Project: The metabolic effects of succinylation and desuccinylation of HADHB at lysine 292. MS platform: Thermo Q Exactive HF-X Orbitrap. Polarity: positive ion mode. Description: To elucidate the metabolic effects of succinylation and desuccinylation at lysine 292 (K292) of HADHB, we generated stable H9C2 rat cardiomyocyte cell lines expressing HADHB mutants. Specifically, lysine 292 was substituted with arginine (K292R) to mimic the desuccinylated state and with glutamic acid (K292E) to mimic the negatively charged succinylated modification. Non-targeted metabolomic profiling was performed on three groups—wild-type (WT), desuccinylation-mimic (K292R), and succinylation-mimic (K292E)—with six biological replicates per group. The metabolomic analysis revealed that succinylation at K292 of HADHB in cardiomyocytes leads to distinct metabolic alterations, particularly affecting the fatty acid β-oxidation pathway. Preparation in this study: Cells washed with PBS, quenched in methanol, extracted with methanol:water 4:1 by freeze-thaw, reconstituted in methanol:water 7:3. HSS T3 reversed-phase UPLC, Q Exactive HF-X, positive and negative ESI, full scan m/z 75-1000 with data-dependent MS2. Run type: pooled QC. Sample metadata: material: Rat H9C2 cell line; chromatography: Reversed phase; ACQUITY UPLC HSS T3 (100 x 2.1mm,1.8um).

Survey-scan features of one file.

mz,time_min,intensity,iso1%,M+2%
431.2048,6.36,1.9e7,26,-
178.1231,6.36,1.5e7,12,-
203.1065,6.37,1.1e7,-,-
293.1389,6.38,2.9e8,19,2
145.0648,6.38,2.1e8,10,-
468.3085,6.38,1.1e8,26,4
233.1177,6.38,4.6e7,15,-
163.0750,6.38,4.3e7,12,-
205.0863,6.38,3.8e7,15,-
205.1225,6.38,3.0e7,15,-
315.1190,6.38,2.2e7,24,-
135.0808,6.39,5.0e7,10,-
281.1375,6.39,2.6e7,18,-
437.1928,6.39,2.2e7,28,-
415.2123,6.41,4.9e8,26,5
432.2400,6.41,1.4e8,28,5
119.0860,6.41,7.8e7,10,-
282.2791,6.41,3.1e7,21,-
460.2702,6.41,1.9e7,28,-
91.0547,6.41,1.8e7,10,-
531.2736,6.41,1.4e7,41,-
846.4441,6.41,1.3e7,51,21
718.5833,6.41,1.2e7,-,-
453.1658,6.41,1.1e7,28,-
107.0857,6.41,1.1e7,-,-
300.2907,6.42,2.7e7,23,-
500.2758,6.43,3.4e7,31,-
375.3303,6.43,2.6e7,27,-
542.3229,6.44,3.5e7,35,-
191.1797,6.44,3.1e7,13,-
316.3204,6.44,2.4e7,22,-
735.5661,6.44,1.7e7,-,-
180.1383,6.46,2.3e8,11,-
209.1904,6.46,6.5e7,16,-
250.2164,6.46,2.3e7,19,-
135.1171,6.46,1.2e7,-,-
153.1277,6.46,1.0e7,-,-
263.2218,6.47,1.4e7,-,-
751.5410,6.47,1.1e7,-,-
280.2487,6.47,1.0e7,-,-
368.2996,6.49,2.7e7,20,-
324.2732,6.49,2.3e7,20,-
750.5457,6.49,2.3e7,51,-
307.2467,6.49,2.2e7,19,-
524.3705,6.49,2.1e7,33,-
518.3238,6.49,1.4e7,30,-
253.1612,6.49,1.2e7,20,-
373.2550,6.49,1.0e7,-,-
786.5942,6.51,5.1e7,-,-
412.3253,6.51,1.5e7,-,-
233.1175,6.52,1.1e9,16,2
244.2267,6.52,1.6e8,15,2
452.2773,6.52,2.0e7,25,6
494.3233,6.54,3.4e8,28,6
724.5238,6.54,1.7e7,50,-
304.2993,6.54,1.0e7,-,-
372.2919,6.58,3.1e7,-,-
731.6089,6.58,1.6e7,-,-
752.5605,6.58,1.5e7,-,-
361.3025,6.59,1.8e8,-,-
362.3072,6.59,7.5e7,22,3
705.5903,6.59,5.4e7,-,-
482.3232,6.59,5.3e7,25,4
360.2984,6.59,4.1e7,-,-
759.5771,6.59,3.7e7,-,-
701.5629,6.59,1.6e7,-,-
379.3154,6.59,1.2e7,39,-
526.2932,6.62,1.0e8,28,-
288.1999,6.62,2.3e7,18,-
502.2937,6.63,1.9e8,27,5
758.5675,6.63,8.7e7,43,-
733.5562,6.63,6.7e7,-,-
568.3370,6.63,5.6e7,37,-
706.5360,6.63,5.0e7,43,-
808.5839,6.63,2.5e7,49,-
730.5324,6.63,2.0e7,-,-
774.6019,6.63,1.1e7,-,-
420.3408,6.64,2.4e8,43,10
438.3525,6.64,1.2e8,44,11
786.6053,6.64,6.6e7,-,-
419.3342,6.64,6.2e7,-,-
875.6922,6.64,4.5e7,81,37
811.6017,6.64,1.6e7,-,-
345.3098,6.64,1.4e7,39,-
783.5710,6.64,1.3e7,-,-
806.5635,6.64,1.2e7,-,-
520.3374,6.66,2.1e8,29,6
544.3399,6.66,1.6e8,33,6
746.5667,6.66,2.1e7,43,-
478.2948,6.66,1.8e7,29,-
756.5518,6.66,1.6e7,48,-
720.5404,6.66,1.5e7,-,-
751.5410,6.66,1.0e7,-,-
761.5930,6.67,7.1e7,44,13
223.0638,6.67,1.3e7,-,-
766.5771,6.67,1.3e7,50,-
297.0822,6.67,1.1e7,22,13
734.5708,6.68,6.2e7,38,-
330.3371,6.68,4.4e7,22,-
788.6113,6.68,4.3e7,44,-
782.5709,6.68,2.9e7,-,-
706.5966,6.68,1.7e7,-,-
768.6015,6.68,1.3e7,55,30
720.5513,6.68,1.2e7,40,-
704.5243,6.68,1.0e7,-,-
217.1592,6.69,1.9e8,17,1
760.5793,6.69,1.5e8,-,-
732.5544,6.69,1.4e8,-,-
703.5727,6.69,1.2e8,43,-
786.5942,6.69,6.7e7,55,-
784.5850,6.69,3.6e7,46,-
200.2013,6.69,3.6e7,16,-
810.5993,6.69,3.4e7,-,-
137.0960,6.69,1.3e7,-,-
270.3146,6.69,1.2e7,-,-
812.6057,6.69,1.0e7,-,-
298.3093,6.71,2.4e7,21,-
528.3087,6.72,8.7e7,28,6
508.3420,6.72,4.7e7,28,-
199.1686,6.73,8.1e7,13,-
366.2856,6.73,3.4e7,21,-
570.3569,6.73,3.3e7,35,-
184.0729,6.73,1.7e7,-,-
349.2595,6.73,1.7e7,21,-
371.2395,6.73,1.3e7,22,-
233.1538,6.73,1.3e7,-,-
410.3103,6.74,3.6e7,23,-
454.3389,6.74,1.9e7,22,-
277.2371,6.74,1.2e7,-,-
415.2671,6.74,1.1e7,24,-
338.2895,6.75,7.5e7,21,4
321.2633,6.75,5.1e7,-,-
338.1963,6.75,2.5e7,22,-
343.2462,6.75,1.4e7,-,-
558.4239,6.75,1.2e7,33,-
294.2635,6.75,1.0e7,-,-
526.5271,6.77,2.2e8,-,-
527.5339,6.77,1.6e8,24,4
525.5233,6.77,1.5e8,-,-
382.3149,6.77,9.4e7,22,4
426.3434,6.77,6.7e7,27,5
524.5160,6.77,4.6e7,-,-
276.1588,6.77,4.6e7,21,-
470.3696,6.77,4.0e7,24,-
291.1957,6.77,3.1e7,24,-
514.3935,6.77,2.4e7,35,-
365.2902,6.77,2.0e7,-,-
387.2688,6.77,1.6e7,18,-
431.2957,6.77,1.1e7,27,-
523.5107,6.78,1.2e7,-,-
403.3603,6.81,3.1e9,25,4
454.2923,6.81,4.1e7,23,-
100.8380,6.81,2.9e7,-,-
321.1709,6.81,2.9e7,-,-
546.3561,6.81,2.0e7,38,-
100.8418,6.81,2.0e7,-,-
145.0648,6.81,1.9e7,-,-
402.3533,6.81,1.2e7,-,-
805.7173,6.81,1.0e7,-,-
496.3410,6.82,4.0e8,27,5
400.3424,6.82,3.6e7,28,-
341.2679,6.82,1.4e7,23,-
707.5433,6.85,1.3e7,-,-
761.5929,6.87,4.6e7,-,-
786.6053,6.87,4.1e7,-,-
235.1695,6.88,1.2e7,-,-
746.5667,6.88,1.2e7,-,-
249.1849,6.88,1.1e7,-,-
759.5770,6.89,2.4e7,-,-
480.3100,6.90,4.0e7,30,6
522.3562,6.92,2.6e8,29,-
438.2983,6.93,7.5e7,26,-
426.3596,6.93,1.1e7,26,-
410.3103,6.93,1.1e7,-,-
391.2850,6.94,1.5e7,-,-
480.3450,6.94,1.4e7,-,-
704.5143,6.94,1.3e7,-,-
308.2786,6.95,4.0e8,19,-
572.4387,6.95,1.5e8,30,5
616.4636,6.95,5.9e7,35,-
247.2268,6.95,2.8e7,-,-
660.4904,6.95,2.2e7,-,-
291.2521,6.97,4.7e8,17,2
528.4129,6.97,2.7e8,31,6
313.2359,6.97,7.9e7,19,-
151.0967,6.97,2.0e7,-,-
577.3887,6.97,1.8e7,26,-
549.3369,6.97,1.3e7,-,-
335.2777,6.98,9.3e8,21,3
484.3826,6.98,6.2e8,26,5
445.3116,6.98,3.8e8,25,4
357.2602,6.98,2.4e8,21,3
423.3311,6.98,2.0e8,24,3
489.3411,6.98,1.6e8,24,4
533.3635,6.98,5.5e7,30,-
467.3577,6.98,5.1e7,19,-
505.3108,6.98,2.4e7,-,-
380.3367,6.98,2.3e7,-,-
239.1489,6.98,1.7e7,-,-
133.0859,6.98,1.0e7,-,-
440.3596,6.99,1.4e9,24,4
352.3068,6.99,1.0e9,20,3
379.3037,6.99,5.9e8,25,4
401.2859,6.99,4.5e8,22,-
417.2603,6.99,5.5e7,24,-
373.2354,6.99,3.2e7,16,-
195.1232,6.99,2.2e7,-,-
99.0804,6.99,1.5e7,-,-
110.0868,6.99,1.2e7,-,-
396.3314,7.00,1.9e9,22,4
461.2894,7.00,3.9e7,32,12
424.3617,7.00,2.5e7,31,-
99.0844,7.00,1.3e7,-,-
468.3915,7.02,2.0e7,30,-
338.3415,7.08,1.4e7,24,-
104.1075,7.10,5.3e7,-,-
326.3773,7.10,1.3e7,24,-
786.5946,7.13,2.0e7,-,-
674.5046,7.15,3.5e7,37,9
718.5261,7.15,2.2e7,39,14
630.4763,7.17,5.7e7,33,7
542.4244,7.18,8.9e7,33,7
586.4531,7.18,7.8e7,34,7
722.5077,7.18,2.8e7,40,-
498.4012,7.19,1.3e8,26,5
454.3752,7.19,1.2e8,27,5
634.4542,7.19,5.8e7,36,-
459.3263,7.19,4.6e7,24,5
410.3463,7.19,4.4e7,24,4
678.4800,7.19,4.0e7,39,-
503.3515,7.19,3.5e7,31,6
415.3021,7.19,2.1e7,21,-
639.4068,7.19,1.3e7,38,8
546.3979,7.20,6.0e7,-,-
590.4292,7.20,5.9e7,-,-
595.3809,7.20,1.5e7,34,7
502.3726,7.22,4.8e7,-,-
458.3469,7.22,3.2e7,-,-
507.3292,7.22,1.9e7,25,5
551.3537,7.22,1.7e7,31,6
644.4964,7.36,3.3e7,37,9
688.5221,7.36,2.2e7,39,9
600.4664,7.37,4.1e7,34,8
605.4248,7.37,1.4e7,36,8
512.4147,7.38,9.0e7,30,5
556.4405,7.38,6.8e7,31,7
468.3902,7.39,6.7e7,29,5
561.3978,7.39,2.4e7,31,6
473.3425,7.40,5.0e7,26,5
517.3688,7.40,4.1e7,29,6
533.3436,7.40,1.3e7,30,11
424.3617,7.42,4.1e7,26,4
429.3175,7.42,3.3e7,25,3
380.3365,7.42,1.8e7,21,3
385.2934,7.42,1.3e7,24,-
363.3091,7.42,1.1e7,22,4
489.3176,7.42,1.1e7,24,9
702.5318,7.54,1.6e7,-,-
746.5659,7.54,1.2e7,44,10
658.5093,7.56,2.2e7,38,9
614.4809,7.57,2.9e7,36,8
619.4405,7.57,1.5e7,40,7
570.4592,7.58,4.5e7,32,8
575.4130,7.58,2.6e7,33,7
526.4302,7.59,4.7e7,30,6
531.3855,7.61,3.9e7,29,5
487.3601,7.63,2.6e7,25,5
482.4030,7.63,1.4e7,29,5
124.0874,7.76,2.1e8,7,-
83.0609,7.76,5.4e7,-,-
113.0711,7.76,1.6e7,-,-
140.0820,7.76,1.3e7,-,-
760.5791,7.78,1.6e7,45,13
716.5509,7.80,1.5e7,41,13
672.5247,7.81,1.9e7,37,9
677.4759,7.81,1.0e7,37,8
628.5006,7.82,3.0e7,35,7
633.4520,7.82,1.8e7,38,8
584.4757,7.83,4.2e7,35,7
589.4294,7.86,3.3e7,33,7
540.4481,7.87,1.2e7,33,7
531.3855,7.88,1.0e7,26,5
545.4049,7.90,4.2e7,33,7
124.0868,7.92,2.0e7,6,-
501.3767,7.92,1.9e7,29,5
124.0874,8.01,1.7e8,7,-
774.5960,8.07,1.0e7,43,13
730.5701,8.09,1.3e7,41,-
686.5384,8.10,1.7e7,39,9
691.4987,8.10,1.6e7,37,9
642.5161,8.11,1.7e7,-,-
647.4664,8.14,2.4e7,37,8
124.0868,8.19,1.8e7,6,-
603.4465,8.21,1.3e7,34,8
700.5566,8.48,1.3e7,42,10
705.5099,8.48,1.2e7,44,11
656.5270,8.55,1.0e7,39,9
661.4847,8.56,1.1e7,39,-
617.4589,8.64,2.3e7,35,8
104.9928,8.74,1.8e8,-,-
760.5795,8.74,9.4e7,-,-
758.5677,8.74,5.8e7,-,-
105.0425,8.74,5.6e7,-,-
146.0186,8.74,4.9e7,-,-
705.5900,8.74,4.5e7,31,8
782.5707,8.74,4.4e7,51,-
734.5703,8.74,3.7e7,38,-
810.6002,8.74,3.5e7,51,23
140.0680,8.74,3.4e7,-,-
754.5315,8.74,3.4e7,47,-
808.5843,8.74,3.0e7,48,-
784.5859,8.74,3.0e7,40,-
788.6114,8.74,2.9e7,41,-
780.5505,8.74,2.3e7,-,-
120.1019,8.74,2.2e7,-,-
724.5235,8.74,2.2e7,-,-
806.5639,8.74,1.8e7,57,-
756.5522,8.74,1.7e7,45,-
748.5263,8.74,1.5e7,48,-
731.6089,8.74,1.5e7,-,-
768.5556,8.74,1.2e7,58,26
832.5771,8.74,1.2e7,38,-
727.5732,8.74,1.1e7,-,-
703.5725,8.75,9.3e7,44,-
732.5544,8.75,9.3e7,44,-
750.5461,8.75,2.6e7,43,-
706.5344,8.75,2.2e7,45,-
787.6016,8.75,1.9e7,-,-
165.0512,8.75,1.8e7,-,-
222.0055,8.75,1.8e7,-,-
746.5616,8.75,1.7e7,37,-
413.2654,8.75,1.6e7,-,-
391.2853,8.75,1.5e7,29,-
237.9780,8.75,1.2e7,-,-
111.0208,8.76,8.1e8,-,-
102.0345,8.76,4.7e8,-,-
112.0182,8.76,3.0e8,1,4
111.5188,8.76,2.3e8,12,1
131.5337,8.76,2.1e8,-,-
199.0012,8.76,1.5e8,-,-
181.0281,8.76,1.5e8,7,-
94.0457,8.76,1.2e8,-,-
122.5473,8.76,1.1e8,-,-
109.5220,8.76,9.7e7,-,-
132.5313,8.76,8.8e7,-,-
89.5073,8.76,7.2e7,-,-
139.9878,8.76,6.1e7,3,39
139.0176,8.76,5.8e7,3,-
81.5211,8.76,5.7e7,-,-
200.9958,8.76,5.3e7,7,15
199.9988,8.76,5.3e7,-,-
90.5074,8.76,5.2e7,-,-
156.9908,8.76,4.5e7,-,-
113.0170,8.76,4.1e7,-,-
102.5359,8.76,4.0e7,-,-
761.5934,8.76,3.9e7,44,14
90.5265,8.76,3.1e7,-,-
181.0154,8.76,2.5e7,-,-
222.0552,8.76,2.5e7,-,-
196.0039,8.76,2.5e7,-,-
91.0064,8.76,2.3e7,-,-
158.9864,8.76,2.1e7,-,-
91.5051,8.76,2.0e7,-,-
132.0358,8.76,2.0e7,-,-
140.0017,8.76,2.0e7,-,-
95.0445,8.76,1.9e7,-,-
100.0115,8.76,1.6e7,-,-
94.5464,8.76,1.5e7,-,-
97.9918,8.76,1.5e7,-,-
89.0086,8.76,1.4e7,-,-
120.0256,8.76,1.4e7,12,-
482.3234,8.76,1.3e7,22,-
400.7671,8.76,1.3e7,-,-
123.0489,8.76,1.2e7,-,-
123.0410,8.76,1.2e7,-,-
104.0306,8.76,1.1e7,-,-
133.5301,8.76,1.0e7,-,-
82.5377,8.76,1.0e7,-,-
403.3603,8.77,9.2e7,27,4
752.5611,8.77,1.5e7,30,-
759.5779,8.77,1.4e7,-,-
399.7665,8.77,1.2e7,48,-
524.3737,8.79,1.0e7,40,-
151.0051,8.85,1.7e7,10,-
83.0610,8.86,1.3e8,-,-
89.5074,8.95,8.5e7,-,-
187.0455,8.97,2.1e7,-,-
196.0172,9.01,2.0e7,-,-
126.0333,9.04,1.2e7,-,-
89.5074,9.05,9.1e7,-,-
110.5219,9.06,5.7e7,-,-
110.0205,9.10,6.5e8,-,-
109.0227,9.10,4.1e7,-,-
89.5074,9.11,9.6e7,-,-
152.9948,9.11,1.2e7,-,-
98.5125,9.12,9.7e7,-,-
154.9906,9.13,1.8e8,-,-
234.9569,9.15,2.1e7,7,-
89.5074,9.47,3.9e7,-,-
84.0813,9.69,1.2e7,-,-
